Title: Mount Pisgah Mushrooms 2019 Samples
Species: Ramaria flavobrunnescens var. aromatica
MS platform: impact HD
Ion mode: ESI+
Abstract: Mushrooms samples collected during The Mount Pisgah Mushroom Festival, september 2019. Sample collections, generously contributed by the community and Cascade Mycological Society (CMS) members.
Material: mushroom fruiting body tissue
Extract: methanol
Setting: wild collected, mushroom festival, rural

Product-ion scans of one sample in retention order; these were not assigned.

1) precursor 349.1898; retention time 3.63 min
strong (>30%): 349.1879
medium (5-30%): 347.2225 347.1792 320.2138 285.1707 231.0586 203.0623 187.1306 173.1128 159.0972 136.9992 126.1013 95.0574 93.0429

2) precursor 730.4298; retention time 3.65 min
strong (>30%): 730.4302 418.1897 417.1837 194.0631
medium (5-30%): 728.4050 727.4026 712.4169 612.3255 555.2874 419.1929 282.1685 237.1082 223.0913 195.0669

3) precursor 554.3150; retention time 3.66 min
strong (>30%): 146.0219
medium (5-30%): 518.2904 373.2540 366.1283 356.2423 355.2391 203.0731 202.0517 194.0629 185.0616 129.0311 118.0255 111.0193 100.0116

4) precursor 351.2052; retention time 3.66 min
strong (>30%): 351.2041 320.2142
medium (5-30%): 349.1954 332.2621 321.2133 205.1029 194.0597 158.9748 149.0730 147.0938 137.0011 123.0946 107.0610 93.0411

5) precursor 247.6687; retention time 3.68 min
strong (>30%): 198.1056 139.0272 121.0150
medium (5-30%): 236.1963 222.1804 199.1089 177.1187 163.1022 107.0588 97.0121 95.0329 83.0559
weak (<5%): 140.0305 95.0579

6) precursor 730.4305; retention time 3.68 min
strong (>30%): 730.4301 418.1900 417.1823 194.0631
medium (5-30%): 727.4013 712.4201 612.3267 540.3052 419.1941 282.1691 237.1080 223.0922 195.0671 137.0007

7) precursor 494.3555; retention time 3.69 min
strong (>30%): 450.3634 392.2913 391.2881
medium (5-30%): 451.3669 251.1247 113.0453 95.0329
weak (<5%): 452.3712 393.2950

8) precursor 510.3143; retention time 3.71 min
strong (>30%): 466.3225 407.2472 298.1646 239.0874
medium (5-30%): 467.3263 408.2505 299.1674 263.1983 240.0913 207.0593 95.0328
weak (<5%): 264.2020 255.0834 241.1027

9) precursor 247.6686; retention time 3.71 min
strong (>30%): 198.1058 139.0274 121.0144
medium (5-30%): 236.1961 225.0700 177.1181 163.1021 154.1124 121.0510 97.0124 95.0578 95.0330 83.0563 81.0406

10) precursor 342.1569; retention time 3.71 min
strong (>30%): 239.0880 95.0326
medium (5-30%): 298.1666 255.0799 240.0924 211.1158 208.0643 207.0607 165.0432 153.0435 151.0644 99.0169
weak (<5%): 303.1861 299.1686

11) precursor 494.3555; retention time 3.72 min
strong (>30%): 454.3244 450.3637 395.2474 391.2873 284.1486 225.0710 113.0458 95.0324
medium (5-30%): 451.3666 392.2920 320.1750 298.1668 251.1276 239.0881

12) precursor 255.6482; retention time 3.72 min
strong (>30%): 239.0877 139.0269 95.0325
medium (5-30%): 240.0916 221.0757 211.1152 207.0592 198.1060 193.0430 151.0643 121.0511 121.0151 99.0171 95.0576

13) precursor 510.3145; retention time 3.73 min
strong (>30%): 466.3228 407.2485 298.1645 239.0879
medium (5-30%): 510.3126 467.3235 451.2400 408.2522 299.1663 264.2010 263.1981 255.0831 240.0918 95.0329

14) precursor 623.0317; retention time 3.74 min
strong (>30%): 623.0309 540.0033 477.9841
medium (5-30%): 558.0150 541.0079 475.9894 457.9805 455.9826 415.9654 413.9714 393.9622 351.9497 331.9424
weak (<5%): 289.9319

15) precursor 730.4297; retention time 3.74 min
strong (>30%): 730.4284 418.1895 417.1836 194.0633
medium (5-30%): 728.4116 727.3992 712.4183 709.3931 612.3224 419.1963 282.1673 237.1075 223.0911 195.0670

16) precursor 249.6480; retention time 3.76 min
strong (>30%): 198.1059 139.0271 121.0144 95.0328
medium (5-30%): 247.2317 225.0718 199.1073 193.0434 189.1204 154.1122 121.0506 97.0117 95.0580 81.0409

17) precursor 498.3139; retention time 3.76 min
strong (>30%): 454.3218 395.2468 392.2928 284.1475 225.0711
medium (5-30%): 455.3251 452.3683 451.3671 396.2524 393.2875 285.1503 227.0867 226.0752 95.0330

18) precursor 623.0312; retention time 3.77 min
strong (>30%): 623.0311 540.0042
medium (5-30%): 558.0146 541.0055 477.9858 475.9915 457.9770 455.9839 415.9660 413.9711 393.9628 351.9519 331.9441
weak (<5%): 289.9315

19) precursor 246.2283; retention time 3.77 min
strong (>30%): 246.2272 198.1053 139.0272 121.0147 95.0325
medium (5-30%): 228.2136 189.1201 154.1118 133.0508 97.0120 95.0587 93.0173 88.0474 81.0406

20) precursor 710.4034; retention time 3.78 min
strong (>30%): 710.4028 194.0632
medium (5-30%): 708.3874 694.4100 486.2824 412.1422 411.2111 282.1696 265.1427 257.1051
weak (<5%): 500.2946 487.2810 283.1727 195.0685

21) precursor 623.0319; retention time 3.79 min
strong (>30%): 623.0319 540.0041 477.9861
medium (5-30%): 558.0143 541.0042 475.9922 455.9828 415.9670 413.9709 393.9636 351.9533 331.9444 289.9317
weak (<5%): 457.9781

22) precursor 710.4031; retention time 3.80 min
strong (>30%): 710.4037
medium (5-30%): 708.3883 692.3876 582.3157 544.1883 487.2820 486.2803 468.2684 412.1414 387.1976 353.2207 282.1693 265.1415 194.0636

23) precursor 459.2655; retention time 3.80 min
strong (>30%): 387.1986 286.1886 203.0485 186.0205 174.0928 168.0440 162.0904 158.0234 132.0780 130.0263 128.0828 86.0673
medium (5-30%): 240.1806 228.0723

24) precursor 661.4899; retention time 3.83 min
strong (>30%): 295.2152 277.2035 213.1317 195.1199
medium (5-30%): 278.2073 196.1239 177.1075 173.0974 159.0960 155.0854 151.0901 149.1107 135.0937 133.0775

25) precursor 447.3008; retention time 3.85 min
strong (>30%): 189.0693 186.0214 172.0405 128.0470 116.0453 114.0296
medium (5-30%): 447.2995 227.0881 172.0031 158.0238 144.0437 130.0270 86.0671 70.0346

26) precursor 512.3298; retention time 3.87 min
strong (>30%): 468.3382 409.2630 298.1645 239.0875
medium (5-30%): 469.3420 410.2669 299.1674 241.1030 240.0908 207.0596 95.0327
weak (<5%): 512.3279 425.2580 255.0834

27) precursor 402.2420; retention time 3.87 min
strong (>30%): 146.0224 100.0120
medium (5-30%): 230.1593 188.0738 156.0443 147.0258 142.0273 118.0247 114.0305
weak (<5%): 382.2503 228.1793 202.0518 182.1710 86.0310

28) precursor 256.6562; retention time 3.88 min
strong (>30%): 239.0876 198.1056 139.0273 95.0327
medium (5-30%): 240.0911 221.0758 207.0594 195.0582 193.0422 154.1125 121.0510 121.0150 99.0170 95.0580

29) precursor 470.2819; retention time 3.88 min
strong (>30%): 470.2819 300.1076 254.0995
medium (5-30%): 424.2739 301.1108 256.1139 255.1014 239.0869 156.0553 110.0451
weak (<5%): 298.1649

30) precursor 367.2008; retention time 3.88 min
strong (>30%): 367.2012
medium (5-30%): 351.2228 349.1915 323.1714 322.1645 307.1555 239.0874 126.0308
weak (<5%): 365.2816 365.1860 350.2243 211.0504 179.0197 95.0573

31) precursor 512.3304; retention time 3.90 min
strong (>30%): 298.1649 239.0881
medium (5-30%): 469.3422 468.3387 410.2672 409.2636 299.1678 255.0839 241.1028 240.0911 207.0593 99.0168 95.0328
weak (<5%): 151.0649

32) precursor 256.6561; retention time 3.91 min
strong (>30%): 239.0874 198.1059 139.0272 95.0326
medium (5-30%): 221.0758 207.0592 195.0577 193.0425 154.1126 153.0439 121.0507 121.0147 99.0166 95.0580

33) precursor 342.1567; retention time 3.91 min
strong (>30%): 239.0885 95.0323
medium (5-30%): 324.2072 298.1659 240.0890 211.1118 208.0619 207.0604 168.0450 165.0456 153.0461 151.0638 135.0927 99.0174

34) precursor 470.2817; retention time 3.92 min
strong (>30%): 470.2805 300.1078 254.0996
medium (5-30%): 468.3324 424.2740 409.2618 301.1118 255.1043 239.0860 227.0856 156.0557 110.0451
weak (<5%): 298.1606 229.1287

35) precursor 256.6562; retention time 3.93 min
strong (>30%): 239.0876 198.1052 154.1124 99.0167 95.0327
medium (5-30%): 221.0762 211.0544 155.1168 139.0275 121.0507 121.0142 96.0359 95.0578 84.9989

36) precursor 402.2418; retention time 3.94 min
strong (>30%): 146.0224 100.0122
medium (5-30%): 214.1640 188.0740 156.0445 147.0251 142.0271 128.0093 118.0249 114.0299 85.9950
weak (<5%): 202.0518 160.0397 128.0469

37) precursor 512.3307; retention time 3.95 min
strong (>30%): 468.3397 298.1644 239.0872
medium (5-30%): 512.3251 510.2756 469.3391 410.2615 409.2613 299.1695 241.1041 240.0913 211.0535 137.0003 95.0329

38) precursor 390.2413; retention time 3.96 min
strong (>30%): 146.0228 100.0120
medium (5-30%): 388.2785 215.1661 174.0573 147.0253 142.0264 128.0101 118.0251 85.9952
weak (<5%): 326.2231 214.1636 130.0249 96.0157

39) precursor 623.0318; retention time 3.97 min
strong (>30%): 623.0319 540.0037
medium (5-30%): 558.0143 541.0054 477.9845 475.9901 455.9819 415.9657 413.9707 393.9645 351.9504 331.9450 289.9308
weak (<5%): 457.9809

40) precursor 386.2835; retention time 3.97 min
strong (>30%): 214.1633
medium (5-30%): 215.1663 196.1519 168.1552 154.1373 146.0236 136.9997 128.0448 100.0123
weak (<5%): 198.1297 197.0767 155.1423 142.0281 132.0051

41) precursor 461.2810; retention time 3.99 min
strong (>30%): 203.0486 186.0208 168.0455 158.0237 130.0260
medium (5-30%): 228.0707 187.0238 182.0614 182.0259 147.0536 142.0266 140.0113 114.0292 84.0157

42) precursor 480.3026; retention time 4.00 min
strong (>30%): 436.3109 377.2366
medium (5-30%): 478.2593 477.2778 437.3139 393.2293 378.2401 168.0461 166.0342 158.0225 140.0477 124.0136 112.0137 97.0489

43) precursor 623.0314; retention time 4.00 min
strong (>30%): 623.0320 540.0033
medium (5-30%): 558.0148 541.0081 477.9856 475.9899 457.9763 455.9831 415.9667 413.9699 393.9638 331.9440
weak (<5%): 353.9476 351.9497

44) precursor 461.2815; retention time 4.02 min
strong (>30%): 458.2846 286.1684 203.0482 186.0208 168.0451 158.0236 130.0257
medium (5-30%): 459.2865 287.1721 228.0700 182.0613 142.0271 140.0112 84.0158

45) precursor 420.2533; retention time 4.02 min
strong (>30%): 174.0556 162.0184 128.0465 116.0087
medium (5-30%): 202.0885 194.0632 172.0412 158.0244 146.0578 136.9999 117.0104 88.0104 82.0357 69.9981

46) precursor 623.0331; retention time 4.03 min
strong (>30%): 623.0325 540.0031
medium (5-30%): 558.0152 541.0068 477.9850 475.9900 455.9816 415.9669 413.9693 393.9639 351.9512 331.9438 305.0695 179.0285

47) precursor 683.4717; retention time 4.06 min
strong (>30%): 353.2210
medium (5-30%): 354.2253 351.2054

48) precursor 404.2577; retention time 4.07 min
strong (>30%): 146.0224 100.0123
medium (5-30%): 188.0727 156.0439 147.0259 142.0272 118.0249
weak (<5%): 202.0536

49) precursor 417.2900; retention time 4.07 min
strong (>30%): 159.0553 142.0271 114.0294 86.0317
medium (5-30%): 417.2883 247.1143 194.0624 184.0778 162.0186 152.0475 138.0323 136.9999 124.0509 116.0093

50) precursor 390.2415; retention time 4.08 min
strong (>30%): 132.0054
medium (5-30%): 352.2393 340.1991 220.0637 188.0363 174.0561 160.0393 142.0275 137.0000 128.0097 126.0313 104.0076 85.9951
weak (<5%): 270.1917

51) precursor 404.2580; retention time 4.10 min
strong (>30%): 146.0222 100.0122
medium (5-30%): 188.0736 156.0442 142.0274 118.0249
weak (<5%): 202.0532 174.0557 147.0261

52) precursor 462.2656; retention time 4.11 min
strong (>30%): 204.0327 186.0206 158.0234
medium (5-30%): 246.0827 200.0389 186.0571 182.0263 168.0444 159.0276 140.0112 130.0259 114.0292 112.0137 84.0154

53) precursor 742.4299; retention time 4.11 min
strong (>30%): 742.4305
medium (5-30%): 740.4096 606.4087 273.1363 249.1005 194.0623
weak (<5%): 622.0307 532.3243 518.3104 416.1736 411.2753 353.2206 265.1388 195.0667

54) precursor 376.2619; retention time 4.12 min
strong (>30%): 118.0249
medium (5-30%): 361.2845 360.2796 174.0571 72.0144
weak (<5%): 361.2405 319.2269 308.2480 128.0445 119.0276 114.0292 100.0138

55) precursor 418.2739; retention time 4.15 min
strong (>30%): 160.0392 142.0271 114.0294
medium (5-30%): 248.0987 194.0637 174.0568 161.0430 156.0433 143.0303 128.0465 115.0339 87.0155 86.0319
weak (<5%): 418.2759

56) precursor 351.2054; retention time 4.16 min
strong (>30%): 351.2049
medium (5-30%): 349.1893
weak (<5%): 333.1649 332.2347 321.2015 315.1505 251.1092 237.0938 207.1632 153.0690 138.1082 127.0110 126.0293 95.0311

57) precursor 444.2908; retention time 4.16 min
strong (>30%): 188.0732 132.0057
medium (5-30%): 444.2927 442.2764 230.1234 228.0701 168.0436 142.0630 133.0079 132.0765 130.0263 85.9945
weak (<5%): 189.0751 133.0773

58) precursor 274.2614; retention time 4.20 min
strong (>30%): 274.2610
medium (5-30%): 256.2496 106.0599 88.0476
weak (<5%): 257.2529 231.2354 230.2321 212.2203 139.9791 107.0623 102.0644 71.0561 70.0342

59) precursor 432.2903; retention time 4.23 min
strong (>30%): 174.0563 128.0465
medium (5-30%): 257.2169 216.1063 175.0604 146.0594 130.0264 129.0501 110.0342 82.0360
weak (<5%): 256.2131 211.2073 170.0980 170.0603

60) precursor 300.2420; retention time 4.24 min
strong (>30%): 254.2337
medium (5-30%): 255.2367 236.2223 226.2379
weak (<5%): 237.2245

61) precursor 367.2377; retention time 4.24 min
strong (>30%): 367.2381 365.2223 298.1642 279.1571 239.0882 198.1061 95.0326
medium (5-30%): 363.2196 349.2030 342.1589 338.2393 335.1880 321.1679 139.0273

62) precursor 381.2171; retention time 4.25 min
strong (>30%): 381.2170
medium (5-30%): 379.2545 378.2886 349.1906 334.1939 319.2195 288.1832 197.0720 180.0491 168.0108 152.0484 140.0496 95.0325
weak (<5%): 366.2171

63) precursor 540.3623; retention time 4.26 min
strong (>30%): 496.3704 437.2953 298.1646 239.0880
medium (5-30%): 497.3753 438.2993 299.1673 241.1030 240.0903 207.0595 95.0326
weak (<5%): 540.3616 498.3769 453.2889

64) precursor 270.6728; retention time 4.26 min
strong (>30%): 239.0873 198.1054 139.0274 95.0330
medium (5-30%): 254.2335 240.0910 235.0913 221.0779 207.0590 193.0398 154.1125 121.0506 121.0149 99.0179

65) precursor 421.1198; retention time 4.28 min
strong (>30%): 421.1199 194.0638 146.0226 137.0017 100.0121
medium (5-30%): 419.2951 419.2390 418.2906 302.2372 248.1351 162.0190 160.0397 118.0234 116.0086

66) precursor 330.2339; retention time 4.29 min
strong (>30%): 330.2328 312.2217
medium (5-30%): 314.2345 313.2243 284.2250 240.1230 212.1262 186.1089 172.0928 144.0576 130.0412
weak (<5%): 285.2296 214.1421 158.0746

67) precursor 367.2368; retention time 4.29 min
strong (>30%): 367.2375 365.2710 365.2223 333.2443 288.2193
medium (5-30%): 347.2614 334.2472 315.2330 306.1137 193.0799 177.0833 149.0857 148.0542 135.0674

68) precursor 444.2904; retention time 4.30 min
strong (>30%): 444.2908 188.0726 163.0659 154.0637 142.0639 132.0052 116.0457
medium (5-30%): 401.2355 230.1235 227.0873 198.0577 181.0780 168.0441 146.0372

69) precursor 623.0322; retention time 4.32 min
strong (>30%): 623.0316 540.0039 477.9846
medium (5-30%): 558.0154 541.0067 475.9901 455.9826 415.9666 413.9691 393.9635 351.9522 331.9445 289.9326
weak (<5%): 457.9802

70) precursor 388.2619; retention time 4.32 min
strong (>30%): 204.0681 168.0447 146.0228 140.0472 118.0244 100.0127
medium (5-30%): 370.2489 357.2095 186.0572 158.0597 152.0478 130.0262 126.0307 114.0304

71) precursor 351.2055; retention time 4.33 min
strong (>30%): 351.2042
medium (5-30%): 349.1852 333.2052 332.2121 253.2498 197.1146 145.0771
weak (<5%): 349.1567 305.2437 301.1810 263.0750 249.0648 155.0639 147.0967

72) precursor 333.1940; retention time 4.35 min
strong (>30%): 333.1931
medium (5-30%): 314.2348 149.1131 95.0589 84.9991
weak (<5%): 331.1800 287.1916 201.1097 171.1009 147.0979 135.0918 125.0734 119.0608 93.0411

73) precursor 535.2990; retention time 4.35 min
strong (>30%): 517.2902 277.0691 242.0666 231.0613 221.0754 203.0642 185.0524 184.0537 175.0672
medium (5-30%): 347.1150 319.1192 204.0497 158.0388 157.0548

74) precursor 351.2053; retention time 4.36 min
strong (>30%): 349.1596
medium (5-30%): 351.2045 349.2402 332.1534 331.1494 275.1871 251.0796 233.0625 231.0422 213.0263 197.0290 195.0152 159.0955 133.0772

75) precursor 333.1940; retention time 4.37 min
strong (>30%): 333.1939
weak (<5%): 331.1470 316.2727 298.2624 275.1872 213.0264 196.0212 133.0762 131.0620 119.0614 112.9981 95.0582 93.0415 84.9999

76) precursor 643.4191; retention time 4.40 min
strong (>30%): 333.1940
medium (5-30%): 335.2088 334.1975

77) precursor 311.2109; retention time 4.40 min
strong (>30%): 268.2505
medium (5-30%): 250.2399 226.2008 212.1841 159.0954 133.0778
weak (<5%): 275.1864 269.2553 240.2540 184.1875 135.0942 95.0584 93.0422 83.0562

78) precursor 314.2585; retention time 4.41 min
strong (>30%): 268.2506
medium (5-30%): 269.2540 250.2393 226.2004 212.1843
weak (<5%): 280.2502 184.1871 95.0578 86.0681

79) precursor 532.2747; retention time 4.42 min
strong (>30%): 400.2277 382.2169 364.2054
medium (5-30%): 532.2755 401.2313 383.2197 365.2077 212.0408
weak (<5%): 402.2336

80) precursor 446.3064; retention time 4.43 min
strong (>30%): 132.0056
medium (5-30%): 252.2196 230.1241 228.0707 188.0727 168.0461 159.0562 142.0637 142.0268 128.0457 116.0087 114.0286 86.0313 85.9949

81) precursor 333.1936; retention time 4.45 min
strong (>30%): 333.1919 296.2467 278.2362 268.2502 212.2208
medium (5-30%): 297.2502 269.2521 266.2361 254.2341 251.2236 250.2398 240.2516 97.0730 95.0579

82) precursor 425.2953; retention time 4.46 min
strong (>30%): 304.2520 179.0138
medium (5-30%): 425.2943 423.2808 305.2568 239.0417 211.0429 207.0123 193.0315 163.0191 151.0164 137.0009 132.0059 95.0567

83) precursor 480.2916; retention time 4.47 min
strong (>30%): 176.0509 130.0411
medium (5-30%): 222.0602 177.0543
weak (<5%): 264.1090 223.0623 192.0465 131.0440

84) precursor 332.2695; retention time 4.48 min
strong (>30%): 314.2571 278.2357 212.2206 147.0944 135.0927 123.0923 109.0744 105.0430 97.0732 95.0584 95.0209 93.0424 81.0422 79.0241

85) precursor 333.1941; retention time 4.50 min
strong (>30%): 333.1939
weak (<5%): 315.1801 275.2327 225.1469 197.1149 185.0295 183.0990 159.0983 155.0632 145.0776 143.0639 135.0933 95.0230 93.0426

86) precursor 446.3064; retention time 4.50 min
strong (>30%): 188.0729 142.0636 132.0055
medium (5-30%): 230.1231 184.0781 160.0755 143.0667 133.0086 85.9947
weak (<5%): 400.2988 198.0955 184.1145 138.0682 96.0530

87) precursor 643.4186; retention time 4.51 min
strong (>30%): 333.1942
medium (5-30%): 335.2095 334.1977
weak (<5%): 336.2130

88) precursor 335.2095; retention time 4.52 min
strong (>30%): 335.2095
medium (5-30%): 333.1924 317.2477 289.2525 275.2344 135.0694
weak (<5%): 315.1854 276.2385 269.0933 149.0824 143.0623 127.0071 121.0777 95.0581

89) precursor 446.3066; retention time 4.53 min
strong (>30%): 188.0731 142.0634 132.0056
medium (5-30%): 403.2501 230.1228 184.0783 168.0453 160.0756 160.0394 142.0269 133.0094 130.0269 114.0292 85.9950

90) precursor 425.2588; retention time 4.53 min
strong (>30%): 302.2004
medium (5-30%): 376.2020 366.2554 349.2400 347.2222 330.1956 303.2043 266.2346 264.1832 236.2222 162.0345 150.0327 130.0261
weak (<5%): 312.1699

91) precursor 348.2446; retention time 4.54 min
strong (>30%): 302.2361
medium (5-30%): 348.2470 346.2316 303.2413 284.2240 162.0325 130.0420 120.0562 119.0476
weak (<5%): 329.2487 164.0500 158.0758 144.0614 105.0418
